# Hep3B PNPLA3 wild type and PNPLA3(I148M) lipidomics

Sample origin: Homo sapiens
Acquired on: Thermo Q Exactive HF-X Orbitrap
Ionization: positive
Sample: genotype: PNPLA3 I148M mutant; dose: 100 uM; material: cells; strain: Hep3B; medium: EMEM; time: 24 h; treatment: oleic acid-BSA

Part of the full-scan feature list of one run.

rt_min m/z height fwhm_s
16.13 616.603 9.6e6 6
16.16 824.615 2.1e7 6
16.31 815.695 2.7e7 18
16.45 1294.111 8.6e6 7
16.46 1136.802 5.0e7 5
16.46 367.320 2.8e7 6
16.46 1153.829 1.1e7 5
16.48 666.603 1.1e8 6
16.48 671.558 3.6e7 6
16.48 631.565 2.5e7 6
16.48 339.289 2.4e7 6
16.48 687.532 1.3e7 6
16.48 1320.126 1.3e7 5
16.52 634.613 1.1e7 5
16.52 616.602 9.6e6 5
16.55 640.587 2.8e7 5
16.55 645.542 2.0e7 5
16.55 341.305 9.4e6 5
16.55 605.550 8.7e6 5
16.69 648.628 1.5e8 5
16.69 630.618 1.3e8 5
16.69 670.610 5.0e7 6
16.69 692.666 1.5e7 6
16.69 1318.232 1.1e7 5
16.72 801.684 4.0e7 18
16.75 967.880 1.4e7 7
16.86 606.618 1.5e7 6
16.88 622.613 2.8e7 6
16.88 604.603 2.4e7 6
16.88 644.595 1.8e7 6
16.95 828.647 1.2e7 7
17.06 812.697 2.1e7 6
17.11 648.629 4.1e7 6
17.11 630.618 3.3e7 6
17.11 670.610 2.7e7 6
17.11 841.716 1.0e7 17
17.29 870.694 1.2e7 17
17.29 852.647 9.5e6 6
17.32 815.700 1.5e8 16
17.32 967.879 3.0e7 6
17.32 837.681 9.3e6 13
17.41 636.629 1.3e7 7
17.41 658.611 9.3e6 6
17.43 618.618 1.2e7 7
17.48 694.634 1.1e7 5
17.48 1266.130 9.7e6 7
17.58 634.649 9.9e6 6
17.89 650.644 6.7e7 5
17.89 632.634 5.2e7 5
17.89 672.626 3.0e7 5
17.89 634.648 1.7e7 5
18.17 812.655 1.6e7 6
18.31 1414.974 1.1e7 9
18.35 722.665 1.1e7 6
18.38 738.660 9.0e6 14
18.41 1440.990 1.7e7 9
18.46 966.754 1.2e7 5
18.50 882.733 5.0e7 5
18.52 1467.005 1.1e7 9
18.53 840.707 1.3e7 8
18.55 764.676 1.5e7 17
18.62 790.691 1.9e7 20
18.65 916.739 9.0e6 5
18.68 942.754 1.3e7 7
18.69 890.780 1.0e7 7
18.74 840.707 2.5e7 5
18.74 1416.989 2.4e7 10
18.74 968.769 1.1e7 5
18.78 866.723 5.4e7 7
18.78 383.330 1.4e7 5
18.81 1443.005 4.0e7 10
18.83 892.738 8.5e7 9
18.83 897.693 1.1e7 9
18.87 968.769 2.7e7 5
18.89 942.754 2.4e7 5
18.90 1469.020 2.8e7 9
18.90 919.755 2.1e7 10
18.98 816.707 3.6e7 6
18.99 842.723 6.1e7 7
19.05 771.646 1.2e7 9
19.08 740.676 3.5e7 5
19.08 944.769 2.8e7 8
19.09 792.707 2.2e8 15
19.09 766.691 1.3e8 8
19.09 994.785 3.1e7 5
19.09 797.662 1.5e7 12
19.09 918.811 9.7e6 8
19.11 968.770 2.9e7 5
19.11 918.754 2.8e7 7
19.11 521.456 1.1e7 10
19.13 1419.005 1.7e7 12
19.13 906.754 1.1e7 7
19.14 547.471 8.7e6 12
19.17 1445.020 4.3e7 11
19.18 868.738 1.4e8 8
19.20 842.722 4.9e7 5
19.20 899.709 9.6e6 7
19.21 894.754 2.1e8 6
19.23 575.503 9.2e6 8
19.24 818.722 2.4e8 11
19.24 823.678 1.3e7 13
19.27 880.717 1.5e8 4
19.27 863.690 4.9e7 4
19.27 1471.036 3.6e7 11
19.27 907.726 1.3e7 5
19.29 970.785 6.7e7 6
19.30 918.811 1.6e7 5
19.32 944.769 4.8e7 5
19.32 996.800 3.2e7 6
19.32 892.795 9.9e6 5
19.35 849.693 9.4e6 8
19.36 844.738 1.6e8 14
19.38 806.722 4.7e7 14
19.38 899.709 1.4e7 9
19.39 894.754 3.3e8 8
19.39 780.707 3.3e7 7
19.41 868.738 1.3e8 5
19.42 941.699 1.0e7 8
19.42 575.503 9.9e6 7
19.44 920.769 7.6e8 6
19.44 925.724 2.7e7 7
19.44 976.794 9.0e6 7
19.48 946.785 1.3e8 7
19.49 832.738 5.2e7 12
19.49 882.754 2.5e7 5
19.49 909.772 1.3e7 10
19.49 996.800 9.0e6 5
19.53 858.754 2.4e7 12
19.54 972.800 3.6e7 11
19.57 1447.036 2.5e7 10
19.57 875.709 1.4e7 6
19.60 870.754 3.6e8 7
19.60 844.738 1.3e8 5
19.60 701.618 4.2e7 244
19.60 901.724 1.5e7 7
19.61 896.769 5.1e8 6
19.61 1473.051 2.5e7 8
19.61 681.650 1.5e7 168
19.63 998.816 1.4e7 12
19.67 934.785 2.2e7 6
19.67 825.693 1.9e7 8
19.69 794.722 7.4e8 6
19.69 521.456 5.5e7 6
19.69 908.769 3.4e7 5
19.69 1571.412 2.1e7 5
19.69 799.677 1.1e7 6
19.70 820.738 1.2e9 8
19.70 549.487 5.9e7 8
19.70 1623.442 4.8e7 7
19.70 1597.427 4.0e7 6
19.70 495.440 2.9e7 5
19.72 768.707 1.2e8 5
19.72 575.503 6.3e7 8
19.72 1649.459 3.6e7 8
19.72 523.472 1.9e7 6
19.72 882.754 9.6e6 4
19.73 547.471 3.7e7 10
19.75 846.754 1.2e9 11
19.75 851.709 1.6e7 14
19.76 1675.474 2.7e7 9
19.78 922.785 5.0e8 5
19.78 1725.491 1.2e7 6
19.78 1751.505 1.1e7 6
19.79 896.769 4.3e8 5
19.79 1701.488 1.7e7 7
19.79 601.518 1.3e7 6
19.81 872.769 5.2e8 13
19.81 603.534 2.0e7 6
19.81 573.487 1.0e7 10
19.81 852.712 1.0e7 15
19.82 870.754 9.3e7 5
19.82 1024.831 2.7e7 5
19.83 577.518 1.9e7 5
19.85 998.816 2.7e7 5
19.87 782.722 1.0e7 5
19.88 910.785 4.7e7 6
19.88 884.769 4.7e7 5
19.88 877.725 1.3e7 10
19.90 936.800 2.3e7 8
19.90 858.754 1.3e7 5
19.91 899.788 2.8e8 5
19.91 972.800 2.8e7 4
19.91 903.741 1.1e7 4
19.91 599.503 8.8e6 6
19.91 686.627 8.5e6 253
19.94 948.801 1.3e9 5
19.94 953.756 2.0e7 5
19.94 1829.548 9.8e6 7
19.95 1853.551 1.2e7 4
19.95 1879.569 1.1e7 4
19.95 1765.521 9.2e6 5
19.95 649.518 9.2e6 5
19.97 922.785 8.6e8 6
19.98 860.769 2.2e8 10
19.98 808.738 1.3e8 8
19.98 927.741 1.0e7 7
19.98 1739.504 9.4e6 5
20.00 896.769 2.6e8 5
20.00 834.754 2.5e8 9
20.00 782.722 3.1e7 5
20.01 1000.831 3.6e7 6
20.01 1475.067 1.2e7 14
20.03 974.816 5.0e7 6
20.03 1026.847 1.3e7 5
20.04 886.785 1.0e8 6
20.06 820.738 2.7e7 5
20.09 955.770 1.1e7 6
20.10 929.756 2.3e7 6
20.13 924.800 1.4e9 6
20.13 1831.568 2.9e7 5
20.13 625.518 1.5e7 5
20.13 1857.584 1.5e7 5
20.13 980.826 9.9e6 6
20.15 898.785 8.9e8 5
20.15 950.816 5.9e8 8
20.15 976.831 4.6e7 4
20.15 1805.553 2.4e7 5
20.15 912.799 1.9e7 7
20.15 1779.536 1.2e7 3
20.15 903.740 1.2e7 9
20.18 872.769 1.2e8 4
20.18 1755.536 2.6e7 4
20.18 1729.520 1.9e7 4
20.19 829.797 2.5e8 4
20.19 828.790 1.4e7 5
20.19 853.725 1.1e7 13
20.21 848.769 1.9e9 10
20.21 549.487 1.1e8 7
20.21 603.534 8.7e7 7
20.21 1660.535 2.7e7 4
20.21 1686.553 2.1e7 4
20.21 570.546 2.0e7 4
20.24 1705.521 1.6e8 8
20.24 1731.536 1.0e8 9
20.24 867.266 8.9e6 8
20.25 874.785 2.6e9 12
20.25 822.753 8.4e8 7
20.25 1679.505 1.5e8 7
20.25 575.503 1.4e8 7
20.25 1653.490 8.5e7 6
20.25 577.518 7.1e7 8
20.25 523.471 3.1e7 7
20.25 848.865 1.4e7 9
20.25 882.400 9.6e6 8
20.25 875.687 9.5e6 5
20.27 1627.473 3.1e7 5
20.28 796.738 1.5e8 6
20.30 1757.552 3.3e7 8
20.30 552.506 9.4e6 8
20.31 900.801 8.6e8 11
20.31 950.816 7.4e7 6
20.33 601.518 3.6e7 6
20.33 551.503 1.6e7 7
20.34 924.800 1.2e8 5
20.34 879.741 1.6e7 14
20.36 964.831 2.0e7 5
20.37 938.816 3.9e7 7
20.37 898.785 3.8e7 5
20.37 685.623 1.7e7 23
20.37 1002.848 1.3e7 6
20.37 1028.861 1.1e7 4
20.39 926.816 7.1e8 6
20.39 1783.568 1.7e7 9
20.39 627.534 1.3e7 5
20.39 931.771 1.0e7 5
20.40 1809.584 1.3e7 4
20.42 912.800 4.7e7 5
20.42 810.754 2.4e7 5
20.42 905.756 1.3e7 9
20.43 1771.567 1.3e7 9
20.45 976.832 1.3e8 5
20.45 1760.572 1.5e7 5
20.45 893.756 1.3e7 5
20.45 886.785 1.1e7 5
20.45 1745.553 1.0e7 9
20.46 888.801 8.9e8 5
20.46 589.518 3.5e7 5
20.46 1733.553 3.4e7 5
20.48 862.785 1.1e9 6
20.48 563.503 4.4e7 6
20.48 1707.537 3.1e7 5
20.48 867.740 1.7e7 6
20.49 1681.522 2.2e7 5
20.49 1797.582 1.1e7 10
20.51 836.770 5.3e8 5
20.51 950.816 1.8e8 5
20.51 537.487 1.2e7 5
20.51 841.725 1.0e7 5
20.51 1655.505 1.0e7 5
20.54 810.754 1.1e8 4
20.54 924.801 8.2e7 5
20.54 914.816 7.5e7 6
20.55 1002.848 2.8e7 5
20.57 978.848 1.2e9 5
20.57 983.803 1.9e7 5
20.57 1939.663 1.4e7 4
20.57 1034.872 9.9e6 5
20.58 1005.861 2.4e7 7
20.58 1913.648 1.6e7 5
20.58 679.566 1.2e7 5
20.60 952.832 9.5e8 5
20.60 1887.631 9.6e6 5
20.61 957.787 1.8e7 5
20.63 926.816 3.7e8 5
20.63 850.785 9.8e7 4
20.63 940.832 5.1e7 4
20.63 1004.863 2.4e7 5
20.63 1837.612 1.1e7 5
20.63 369.351 1.1e7 4
20.63 714.617 9.5e6 4
20.64 907.771 2.7e7 4
20.64 958.841 1.1e7 4
20.66 1811.600 2.1e7 5
20.67 902.816 3.8e9 6
20.67 1787.599 3.8e8 5
20.67 894.933 1.4e7 5
20.67 895.925 9.4e6 5
20.67 911.820 8.5e6 5
20.69 603.534 2.2e8 6
20.69 910.804 1.3e7 6
20.72 1761.584 3.4e8 5
20.73 876.801 2.2e9 6
20.73 1735.568 3.1e8 5
20.75 577.518 1.7e8 7
20.76 1709.553 2.0e8 5
20.76 881.756 1.0e7 12
20.76 876.720 9.1e6 5
20.78 850.785 1.5e9 5
20.78 1683.537 1.2e8 5
20.79 551.503 1.0e8 5
20.79 1657.521 6.2e7 5
20.79 1631.506 2.6e7 4
20.79 855.742 9.4e6 6
20.81 824.770 7.6e8 5
20.81 978.847 1.0e7 6
20.81 829.725 9.9e6 4
20.81 549.487 8.7e6 6
20.84 952.832 2.1e7 5
20.84 966.848 1.6e7 5
20.84 907.771 1.1e7 5
20.87 888.801 9.5e6 4
20.88 980.863 4.0e8 5
20.90 928.832 3.1e8 12
20.90 838.785 4.6e7 5
20.91 916.832 5.7e8 5
20.91 954.848 2.5e8 8
20.91 1004.863 2.3e7 6
20.91 940.831 1.8e7 8
20.91 369.351 1.3e7 5
20.91 921.787 1.1e7 5
20.93 617.550 1.3e7 5
20.94 1789.615 1.4e7 5
20.96 890.816 1.0e9 5
20.96 1763.600 2.8e7 4
20.96 895.772 2.4e7 5
20.96 946.841 9.7e6 5
20.97 591.534 3.5e7 5
20.97 942.847 2.4e7 11
20.97 1737.585 2.1e7 4
20.97 978.847 1.9e7 6
20.99 864.801 6.8e8 5
20.99 681.650 1.5e7 21
20.99 1711.568 1.5e7 5
21.00 869.756 1.9e7 5
21.00 565.518 1.6e7 5
21.00 920.825 8.6e6 5
21.02 1006.879 2.4e8 5
21.03 838.785 2.1e8 5
21.03 952.832 1.4e7 5
21.05 968.863 2.0e7 5
21.06 980.863 2.8e8 5
21.06 1032.894 1.5e7 5
21.06 985.818 1.2e7 5
21.09 935.803 3.2e7 6
21.11 958.868 2.0e7 20
21.11 986.871 1.3e7 5
21.11 1849.618 8.9e6 4
21.12 930.847 2.6e9 6
21.12 1843.662 1.9e8 4
21.12 603.534 5.1e7 9
21.13 631.565 8.8e7 6
21.15 1817.647 1.6e8 4
21.16 957.865 4.2e7 20
21.18 904.832 2.4e9 5
21.18 1791.631 1.6e8 5
21.18 909.788 2.0e7 6
21.18 928.831 1.4e7 5
21.20 1765.615 1.1e8 5
21.20 605.550 8.9e7 5
21.21 577.518 4.6e7 8
21.23 878.816 1.7e9 5
21.23 1739.600 7.4e7 4
21.24 883.771 2.1e7 6
21.25 579.534 6.4e7 6
21.25 1713.585 4.5e7 4
21.25 551.503 2.9e7 4
21.27 852.801 1.0e9 4
21.27 857.756 2.2e7 4
21.27 1687.568 2.0e7 4
21.30 1008.894 6.3e7 5
